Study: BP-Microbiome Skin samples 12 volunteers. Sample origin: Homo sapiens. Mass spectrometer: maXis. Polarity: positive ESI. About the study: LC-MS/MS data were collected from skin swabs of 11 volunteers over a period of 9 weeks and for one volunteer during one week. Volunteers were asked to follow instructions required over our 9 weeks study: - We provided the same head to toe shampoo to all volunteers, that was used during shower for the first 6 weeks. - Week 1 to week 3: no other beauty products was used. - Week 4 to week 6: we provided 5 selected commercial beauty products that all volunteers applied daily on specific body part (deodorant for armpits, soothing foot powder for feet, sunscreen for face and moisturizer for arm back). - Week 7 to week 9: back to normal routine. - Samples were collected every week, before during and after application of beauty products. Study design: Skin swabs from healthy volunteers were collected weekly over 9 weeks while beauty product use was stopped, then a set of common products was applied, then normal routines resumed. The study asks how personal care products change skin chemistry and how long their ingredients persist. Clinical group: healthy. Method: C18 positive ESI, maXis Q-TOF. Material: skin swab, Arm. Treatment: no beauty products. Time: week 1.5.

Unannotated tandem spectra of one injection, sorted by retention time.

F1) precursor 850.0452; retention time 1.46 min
850.045 (41), 817.174 (33), 809.005 (55), 808.163 (44), 808.002 (100), 692.457 (37), 660.940 (39), 333.954 (37), 299.923 (34), 132.982 (32)

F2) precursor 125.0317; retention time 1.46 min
125.031 (100), 89.964 (41)

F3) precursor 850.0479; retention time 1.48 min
809.007 (23), 807.995 (100), 807.061 (20), 744.130 (22), 702.659 (27), 675.984 (37), 304.922 (22), 299.927 (25), 268.017 (36), 254.976 (20)

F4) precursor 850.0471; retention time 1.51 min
808.986 (39), 808.000 (100), 693.986 (32), 563.960 (33), 451.948 (34), 301.143 (33), 248.908 (47), 229.915 (39), 228.912 (40), 191.057 (33)

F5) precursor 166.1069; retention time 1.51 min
154.969 (39), 151.098 (56), 148.974 (100), 143.996 (42), 130.967 (67), 124.087 (36), 122.976 (40), 116.001 (48), 102.968 (46), 84.957 (57)

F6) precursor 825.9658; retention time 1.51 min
825.972 (100), 725.132 (25), 469.924 (28), 466.762 (26), 437.140 (26), 431.943 (29), 391.957 (32), 268.874 (25), 228.906 (32), 225.953 (28)

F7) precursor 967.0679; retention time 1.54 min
922.510 (21), 922.139 (16), 922.008 (100), 808.208 (16), 762.474 (17), 676.847 (19), 610.034 (17), 604.034 (21), 369.955 (17), 183.099 (21)

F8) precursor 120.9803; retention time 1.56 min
102.970 (85), 102.014 (65), 84.959 (100)

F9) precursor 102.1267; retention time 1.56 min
102.127 (100), 98.022 (43), 97.028 (60), 88.023 (56)

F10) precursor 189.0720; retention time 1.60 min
173.077 (47), 171.093 (58), 162.010 (100), 159.990 (53), 146.061 (100), 145.086 (53), 127.075 (50), 125.981 (49), 116.932 (58), 84.960 (55)

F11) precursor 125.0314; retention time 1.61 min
125.031 (32), 107.085 (46), 107.069 (35), 106.942 (29), 106.020 (29), 102.028 (31), 99.025 (100), 91.055 (38), 83.050 (35)

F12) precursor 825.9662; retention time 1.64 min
825.962 (100), 823.026 (22), 747.013 (22), 589.986 (21), 586.038 (20), 563.906 (19), 539.917 (29), 459.962 (20), 263.907 (20), 245.891 (19)

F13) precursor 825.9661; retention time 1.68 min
825.969 (100), 693.946 (31), 673.949 (29), 578.660 (31), 470.910 (28), 407.938 (26), 264.895 (30), 245.887 (38), 191.951 (29), 175.992 (28)

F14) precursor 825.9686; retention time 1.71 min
825.964 (100), 796.821 (33), 780.080 (34), 764.072 (30), 644.919 (32), 602.920 (53), 499.161 (45), 335.904 (35), 265.899 (39), 229.917 (38)

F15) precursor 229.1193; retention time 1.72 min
229.120 (61), 197.142 (48), 193.124 (54), 185.168 (41), 183.113 (100), 159.968 (74), 151.112 (44), 138.106 (53), 118.082 (59), 105.034 (38)

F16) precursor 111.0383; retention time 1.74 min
106.014 (39), 103.688 (4), 99.528 (48), 99.013 (41), 98.510 (100), 87.007 (38)

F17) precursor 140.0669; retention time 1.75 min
140.068 (100), 122.071 (39), 121.042 (47), 116.962 (52), 102.971 (35), 98.957 (37), 84.963 (49)

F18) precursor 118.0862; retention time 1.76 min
118.086 (100), 78.067 (19)

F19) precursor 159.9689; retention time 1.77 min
159.973 (83), 143.996 (73), 141.959 (100), 141.088 (43), 113.094 (64), 102.968 (43)

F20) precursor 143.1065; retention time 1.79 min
143.104 (100), 126.922 (15), 125.090 (28), 111.038 (54), 102.968 (45), 100.913 (9), 98.957 (34), 84.963 (44)

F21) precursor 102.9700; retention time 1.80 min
97.374 (100), 83.197 (17), 83.144 (23)

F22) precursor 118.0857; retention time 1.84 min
118.086 (100), 92.611 (30)

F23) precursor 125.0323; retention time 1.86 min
107.073 (67), 106.004 (25), 89.962 (74), 89.941 (66), 88.023 (87), 83.059 (100)

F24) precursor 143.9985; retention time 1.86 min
126.948 (100), 117.966 (31), 107.088 (46), 102.970 (45), 102.032 (64), 99.003 (38), 81.071 (36)

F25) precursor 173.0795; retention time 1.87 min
173.081 (100), 157.088 (33), 155.102 (9), 155.070 (39), 150.012 (29), 131.056 (9), 116.052 (28), 84.965 (28)

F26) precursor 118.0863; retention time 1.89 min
118.086 (100), 117.055 (20)

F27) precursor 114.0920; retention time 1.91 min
114.090 (100), 100.809 (4)

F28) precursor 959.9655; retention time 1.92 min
959.968 (100), 957.994 (29), 900.930 (27), 775.013 (28), 721.160 (25), 632.724 (31), 601.934 (33), 408.874 (44), 387.006 (26), 207.977 (32)

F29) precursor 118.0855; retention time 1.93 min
118.085 (100), 116.968 (26)

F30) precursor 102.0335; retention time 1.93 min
99.530 (100), 97.162 (15), 88.523 (80), 88.024 (19)

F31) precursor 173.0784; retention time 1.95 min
173.081 (74), 157.092 (100), 156.106 (48), 155.105 (55), 154.076 (24), 143.039 (18), 137.059 (33), 115.097 (43), 109.101 (34)

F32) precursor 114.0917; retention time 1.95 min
114.092 (100), 85.064 (28)

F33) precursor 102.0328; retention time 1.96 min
99.530 (100), 93.334 (89), 88.028 (85)

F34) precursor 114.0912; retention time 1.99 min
114.090 (100), 97.064 (19), 97.031 (22), 80.032 (27)

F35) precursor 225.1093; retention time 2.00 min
207.095 (88), 203.070 (85), 197.025 (51), 177.973 (66), 172.116 (73), 163.139 (91), 158.969 (75), 141.957 (100), 132.970 (81), 109.065 (87)

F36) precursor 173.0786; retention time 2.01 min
173.076 (100), 161.078 (54), 157.089 (40), 155.110 (45), 155.075 (42), 151.007 (41), 146.072 (50), 137.061 (67), 127.052 (37), 114.095 (57)

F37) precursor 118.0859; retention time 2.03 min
118.086 (100), 107.539 (24)

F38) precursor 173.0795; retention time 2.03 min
173.080 (100), 157.089 (24), 155.102 (32), 155.070 (30), 150.980 (20)

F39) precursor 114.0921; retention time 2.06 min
114.091 (100), 78.969 (29)

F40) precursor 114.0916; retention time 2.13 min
114.092 (100), 78.373 (31)

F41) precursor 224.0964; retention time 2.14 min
224.098 (77), 215.098 (57), 207.107 (57), 177.051 (68), 159.975 (100), 151.034 (91), 148.170 (25), 145.113 (89), 111.987 (95)

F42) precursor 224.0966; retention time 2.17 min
207.101 (86), 165.090 (42), 161.094 (50), 157.967 (45), 155.975 (70), 143.086 (99), 129.998 (65), 125.061 (100), 113.965 (94), 105.030 (92)

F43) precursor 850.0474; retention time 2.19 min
850.046 (100), 808.003 (87), 789.224 (48), 602.149 (46), 501.153 (48), 497.165 (50), 314.064 (54), 299.920 (47), 298.916 (55), 154.012 (48)

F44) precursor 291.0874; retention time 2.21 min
246.917 (46), 230.171 (47), 176.055 (55), 165.053 (99), 151.044 (45), 147.049 (50), 140.045 (93), 139.041 (89), 127.041 (62), 123.042 (100)

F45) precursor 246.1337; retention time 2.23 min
246.135 (45), 227.135 (30), 213.109 (26), 211.146 (35), 167.142 (24), 161.131 (26), 153.097 (26), 135.078 (30), 132.029 (100), 95.052 (36)

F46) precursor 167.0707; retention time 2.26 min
167.073 (53), 162.008 (19), 152.050 (9), 151.098 (100), 149.088 (16), 148.974 (31), 138.990 (35), 125.083 (41), 124.087 (21), 107.079 (28)

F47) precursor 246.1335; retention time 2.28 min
224.932 (24), 213.110 (28), 211.128 (27), 156.141 (26), 141.094 (30), 132.029 (100), 131.083 (32), 123.115 (33), 104.036 (26), 86.094 (29)

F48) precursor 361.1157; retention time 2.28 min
336.214 (37), 319.115 (36), 277.072 (41), 233.069 (38), 222.022 (34), 185.082 (81), 181.049 (100), 167.067 (55), 163.074 (33), 126.055 (34)

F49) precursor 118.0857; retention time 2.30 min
118.085 (100), 105.520 (21)

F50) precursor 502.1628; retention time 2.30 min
339.188 (74), 329.053 (59), 317.083 (100), 311.112 (54), 284.175 (54), 273.204 (54), 272.767 (66), 255.119 (52), 251.130 (63), 226.012 (60)

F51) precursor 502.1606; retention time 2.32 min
502.167 (100), 333.086 (53), 283.152 (93), 283.120 (45), 246.168 (57), 243.112 (54), 241.143 (49), 227.129 (50), 222.930 (46), 117.095 (50)

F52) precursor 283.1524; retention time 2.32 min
283.152 (100), 266.123 (46), 264.103 (39), 247.133 (64), 207.064 (39), 183.101 (38), 183.066 (86), 182.198 (49), 161.058 (50), 135.115 (60)

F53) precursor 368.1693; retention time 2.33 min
334.139 (66), 332.909 (37), 273.108 (35), 221.075 (33), 211.198 (32), 190.126 (33), 168.072 (48), 167.072 (63), 138.061 (38), 137.060 (100)

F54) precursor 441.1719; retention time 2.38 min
441.174 (100), 439.162 (31), 395.159 (31), 302.968 (37), 292.142 (27), 267.113 (34), 253.084 (29), 222.061 (32), 193.087 (30), 95.024 (29)

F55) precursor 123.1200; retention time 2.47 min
113.035 (81), 111.041 (93), 109.918 (31), 105.002 (47), 101.093 (55), 100.032 (64), 97.028 (79), 91.028 (91), 88.023 (91), 79.016 (100)

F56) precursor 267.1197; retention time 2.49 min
267.120 (100), 249.146 (31), 249.107 (31), 223.040 (37), 187.072 (31), 163.012 (35), 157.870 (29), 151.149 (38), 139.079 (49), 107.051 (35)

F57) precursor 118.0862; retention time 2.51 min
118.085 (100), 81.725 (15)

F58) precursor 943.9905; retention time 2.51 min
943.986 (100), 860.275 (42), 742.028 (42), 631.050 (41), 525.865 (42), 310.155 (38), 285.131 (37), 249.081 (38), 195.084 (37), 139.040 (36)

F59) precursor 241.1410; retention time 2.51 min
229.035 (59), 225.227 (44), 195.120 (54), 193.085 (48), 183.096 (100), 181.079 (53), 181.052 (64), 169.116 (45), 167.108 (49), 167.029 (52)

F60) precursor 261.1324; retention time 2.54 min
251.118 (63), 251.085 (56), 244.139 (49), 243.125 (50), 207.137 (49), 200.128 (55), 179.110 (51), 169.124 (48), 147.047 (46), 123.081 (100)

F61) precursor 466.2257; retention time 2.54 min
463.752 (62), 449.186 (100), 283.117 (53), 281.139 (94), 261.107 (53), 247.133 (62), 218.121 (64), 195.093 (53), 179.144 (71), 167.098 (73)

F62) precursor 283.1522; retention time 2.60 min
283.155 (100), 281.150 (33), 247.133 (36), 237.181 (34), 167.070 (24), 163.108 (31), 155.090 (30), 137.061 (34), 124.116 (29), 93.069 (27)

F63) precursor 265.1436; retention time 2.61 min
229.100 (89), 213.158 (71), 213.117 (73), 204.142 (87), 201.105 (87), 183.104 (94), 129.093 (100), 127.070 (73), 115.112 (64), 115.075 (71)

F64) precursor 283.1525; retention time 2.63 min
283.150 (100), 281.148 (22), 265.137 (18), 260.090 (20), 248.146 (20), 150.090 (20), 141.086 (23), 117.093 (27), 95.098 (27), 85.027 (22)

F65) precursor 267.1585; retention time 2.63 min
267.156 (100), 252.184 (30), 251.234 (20), 243.084 (21), 205.120 (21), 195.106 (19), 189.012 (18), 185.157 (20), 126.035 (23), 103.055 (21)

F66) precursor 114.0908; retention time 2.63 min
114.092 (100), 113.071 (14), 113.022 (20)

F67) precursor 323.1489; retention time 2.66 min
323.148 (100), 321.122 (41), 307.256 (43), 305.164 (38), 218.926 (39), 215.087 (37), 191.068 (44), 156.144 (34), 149.093 (38), 104.910 (38)

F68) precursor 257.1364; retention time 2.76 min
257.138 (100), 242.149 (15), 239.163 (11), 224.128 (4), 223.173 (11), 221.087 (12), 133.080 (7), 123.077 (14), 116.069 (10), 83.051 (7)

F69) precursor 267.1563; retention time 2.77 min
267.157 (41), 250.112 (20), 249.147 (13), 249.112 (100), 231.104 (11), 206.089 (8), 205.081 (9), 189.095 (10), 159.081 (17), 143.082 (9)

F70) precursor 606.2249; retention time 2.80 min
606.225 (96), 591.228 (44), 487.008 (46), 445.178 (100), 419.108 (44), 329.151 (45), 249.109 (72), 241.147 (45), 181.081 (49), 85.027 (48)

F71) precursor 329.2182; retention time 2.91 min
329.218 (100), 311.127 (31), 295.154 (27), 287.131 (39), 237.089 (27), 211.073 (28), 151.075 (37), 149.057 (41), 131.090 (31), 127.110 (24)

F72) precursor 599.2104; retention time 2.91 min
599.208 (29), 418.164 (45), 370.138 (25), 340.210 (22), 337.107 (22), 324.038 (27), 267.122 (27), 263.091 (27), 249.113 (100), 155.070 (24)

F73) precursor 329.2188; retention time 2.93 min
237.022 (49), 211.167 (52), 202.102 (52), 181.052 (52), 178.087 (48), 161.091 (48), 151.081 (54), 149.060 (100), 139.056 (51), 137.094 (83)

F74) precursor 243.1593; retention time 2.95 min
236.080 (100), 225.105 (70), 207.098 (77), 184.098 (56), 179.104 (95), 157.082 (56), 129.070 (92), 125.099 (73), 111.082 (78), 97.103 (66)

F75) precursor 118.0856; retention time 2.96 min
118.087 (100), 102.054 (21)

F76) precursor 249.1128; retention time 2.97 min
249.114 (100), 233.182 (16), 209.071 (18), 205.126 (14), 189.093 (21), 188.966 (14), 187.080 (18), 178.042 (17), 173.061 (14), 109.097 (16)

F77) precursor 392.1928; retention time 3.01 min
373.128 (49), 357.211 (42), 351.236 (45), 272.101 (48), 213.112 (42), 177.093 (100), 176.060 (53), 171.102 (48), 149.023 (41), 145.096 (41)

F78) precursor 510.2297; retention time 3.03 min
343.160 (14), 343.103 (17), 333.112 (16), 325.097 (18), 317.136 (23), 181.051 (100), 163.073 (26), 151.039 (18), 150.066 (15), 141.075 (16)

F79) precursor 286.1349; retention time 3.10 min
286.136 (100), 270.140 (30), 269.141 (48), 249.153 (31), 200.173 (31), 175.075 (34), 169.085 (30), 140.139 (34), 123.042 (31), 113.056 (30)

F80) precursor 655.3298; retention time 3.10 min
554.209 (24), 463.880 (28), 394.196 (32), 393.191 (77), 325.195 (24), 315.203 (24), 285.129 (100), 249.084 (28), 193.043 (25), 173.082 (26)

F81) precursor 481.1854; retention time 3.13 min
433.192 (32), 421.166 (33), 346.176 (45), 286.186 (31), 265.082 (32), 237.096 (34), 151.071 (32), 151.042 (30), 149.062 (32), 137.059 (100)

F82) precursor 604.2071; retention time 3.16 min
604.202 (100), 443.128 (22), 441.151 (23), 426.769 (26), 332.999 (23), 296.100 (24), 284.168 (26), 273.943 (22), 185.046 (20), 156.992 (20)

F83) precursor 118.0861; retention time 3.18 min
118.085 (100)

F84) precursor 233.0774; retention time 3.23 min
233.078 (44), 215.125 (36), 180.111 (49), 178.127 (25), 173.084 (47), 169.085 (100), 167.952 (54), 161.096 (48), 155.105 (36), 151.076 (46)

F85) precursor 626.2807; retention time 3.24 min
532.395 (41), 471.136 (28), 324.167 (28), 316.168 (33), 315.157 (100), 297.153 (31), 291.911 (30), 248.002 (32), 107.059 (32), 97.030 (33)

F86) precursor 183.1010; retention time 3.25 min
165.091 (90), 159.970 (100), 155.045 (34), 143.989 (42), 127.014 (29), 125.988 (34), 116.971 (36), 113.965 (35), 107.083 (32), 97.967 (38)

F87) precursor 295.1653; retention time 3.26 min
295.166 (100), 277.156 (24), 203.064 (9), 173.134 (9), 167.070 (8), 159.059 (8), 157.124 (9), 140.113 (7), 121.040 (23), 93.040 (7)

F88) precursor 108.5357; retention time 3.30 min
98.511 (100), 96.007 (34), 94.991 (38)

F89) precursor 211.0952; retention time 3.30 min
195.120 (100), 193.129 (79), 193.104 (48), 192.946 (78), 175.099 (60), 167.070 (85), 151.110 (28), 149.059 (22), 134.105 (73), 108.102 (55)

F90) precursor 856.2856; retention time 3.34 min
856.279 (46), 509.177 (50), 471.183 (37), 379.173 (35), 371.110 (35), 343.105 (47), 185.080 (54), 181.049 (100), 165.056 (35), 151.041 (37)

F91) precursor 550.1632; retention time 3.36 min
550.161 (100), 527.502 (37), 526.987 (28), 525.646 (31), 333.159 (28), 319.122 (29), 299.930 (32), 293.135 (26), 177.989 (31), 145.088 (30)

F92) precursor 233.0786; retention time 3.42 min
233.081 (100), 199.092 (38), 180.114 (31), 173.074 (34), 170.116 (41), 168.006 (45), 156.994 (34), 152.084 (41), 123.084 (42), 95.084 (41)

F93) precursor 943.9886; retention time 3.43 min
943.990 (100), 863.251 (26), 839.181 (24), 673.541 (26), 471.904 (29), 427.110 (28), 313.106 (25), 283.110 (27), 205.043 (27), 195.101 (36)

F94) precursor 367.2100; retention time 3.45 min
367.210 (100), 365.196 (22), 331.195 (18), 309.167 (32), 293.714 (20), 293.137 (20), 251.126 (39), 140.070 (18), 99.042 (18), 85.062 (17)

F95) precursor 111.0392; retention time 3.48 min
111.038 (95), 109.142 (36), 99.013 (88), 97.033 (100)

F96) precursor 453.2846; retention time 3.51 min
453.289 (100), 451.141 (32), 267.071 (29), 265.099 (29), 249.099 (28), 237.111 (29), 184.071 (36), 176.110 (27), 151.078 (33), 140.068 (27)

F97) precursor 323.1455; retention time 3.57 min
323.149 (100), 321.185 (22), 305.148 (15), 281.087 (15), 245.965 (13), 225.024 (14), 188.112 (14), 147.076 (15), 114.105 (20), 95.045 (14)

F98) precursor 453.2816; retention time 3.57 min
453.282 (100), 451.258 (37), 348.815 (34), 317.211 (37), 270.143 (34), 231.133 (37), 225.105 (34), 219.173 (40), 213.120 (42), 140.082 (48)

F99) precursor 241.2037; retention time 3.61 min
241.203 (100), 223.111 (18), 218.038 (19), 195.120 (20), 179.109 (20), 145.100 (21), 145.057 (21), 133.098 (17), 123.118 (26), 111.042 (20)

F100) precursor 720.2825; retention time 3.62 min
691.766 (51), 625.314 (46), 599.254 (45), 460.328 (55), 401.129 (51), 333.170 (48), 221.131 (59), 199.072 (56), 181.047 (100), 111.042 (48)

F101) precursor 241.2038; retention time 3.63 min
241.204 (100), 223.173 (12), 221.093 (16), 205.154 (11), 194.091 (14), 187.077 (12), 179.107 (17), 163.080 (14), 125.094 (14), 123.116 (24)

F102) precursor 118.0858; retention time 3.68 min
118.086 (100), 102.052 (22)

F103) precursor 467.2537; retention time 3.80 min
467.260 (100), 465.316 (46), 465.256 (56), 448.274 (66), 431.226 (46), 281.137 (45), 249.112 (45), 229.848 (44), 140.065 (46), 89.059 (48)

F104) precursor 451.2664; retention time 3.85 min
451.268 (100), 387.133 (38), 381.239 (38), 366.144 (41), 245.138 (51), 214.006 (43), 211.102 (40), 207.095 (39), 163.855 (43), 147.039 (44)

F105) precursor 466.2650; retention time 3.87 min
447.250 (57), 429.207 (92), 407.208 (90), 316.878 (65), 287.150 (75), 251.130 (58), 247.123 (83), 245.140 (100), 190.115 (60), 149.066 (61)

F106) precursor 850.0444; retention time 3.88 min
850.033 (74), 810.002 (48), 807.998 (100), 492.252 (43), 467.079 (46), 363.206 (53), 362.059 (49), 305.099 (43), 248.920 (46), 203.069 (51)

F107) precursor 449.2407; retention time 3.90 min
415.232 (60), 415.200 (60), 271.163 (68), 245.143 (100), 231.119 (78), 190.126 (58), 185.086 (58), 171.100 (60), 139.079 (81), 95.047 (69)

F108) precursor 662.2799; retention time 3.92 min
645.438 (34), 306.299 (59), 294.208 (35), 294.174 (38), 232.087 (38), 210.086 (55), 209.085 (100), 191.076 (69), 181.054 (36), 102.088 (36)

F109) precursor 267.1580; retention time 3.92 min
250.195 (69), 249.151 (73), 249.090 (68), 231.134 (61), 207.135 (100), 173.152 (62), 149.096 (75), 145.103 (69), 115.075 (80), 95.084 (72)

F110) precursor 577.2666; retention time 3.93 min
577.267 (100), 525.163 (58), 355.204 (51), 347.235 (49), 268.173 (52), 247.061 (52), 241.138 (57), 177.117 (46), 165.095 (46), 119.052 (53)

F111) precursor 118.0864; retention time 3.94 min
118.085 (100), 116.037 (22)

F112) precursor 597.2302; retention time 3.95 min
445.182 (41), 421.247 (40), 417.143 (39), 378.125 (43), 267.119 (41), 237.100 (39), 191.072 (59), 181.049 (100), 167.093 (43), 161.056 (65)

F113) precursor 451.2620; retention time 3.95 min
451.265 (100), 449.285 (69), 449.246 (54), 398.168 (43), 387.135 (49), 385.220 (44), 264.164 (46), 195.106 (47), 171.110 (47), 161.068 (44)

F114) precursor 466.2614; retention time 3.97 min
432.232 (82), 431.228 (96), 409.192 (88), 351.173 (88), 337.133 (83), 307.089 (87), 251.130 (83), 193.129 (100), 163.108 (88), 127.110 (79)

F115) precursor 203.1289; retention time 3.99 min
203.125 (100), 185.124 (43), 160.086 (36), 157.980 (34), 157.147 (38), 140.080 (43), 139.077 (58), 128.074 (33), 125.092 (33), 112.090 (44)

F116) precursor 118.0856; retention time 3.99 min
118.087 (100), 87.039 (12)

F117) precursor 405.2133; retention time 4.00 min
403.174 (60), 387.196 (100), 245.140 (85), 228.127 (48), 227.130 (85), 221.084 (53), 217.144 (92), 213.118 (73), 111.045 (51), 97.107 (68)

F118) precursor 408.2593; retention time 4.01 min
408.260 (34), 373.225 (100), 359.126 (23), 271.095 (29), 245.136 (99), 233.075 (29), 217.143 (37), 203.128 (65), 189.115 (24), 161.096 (30)
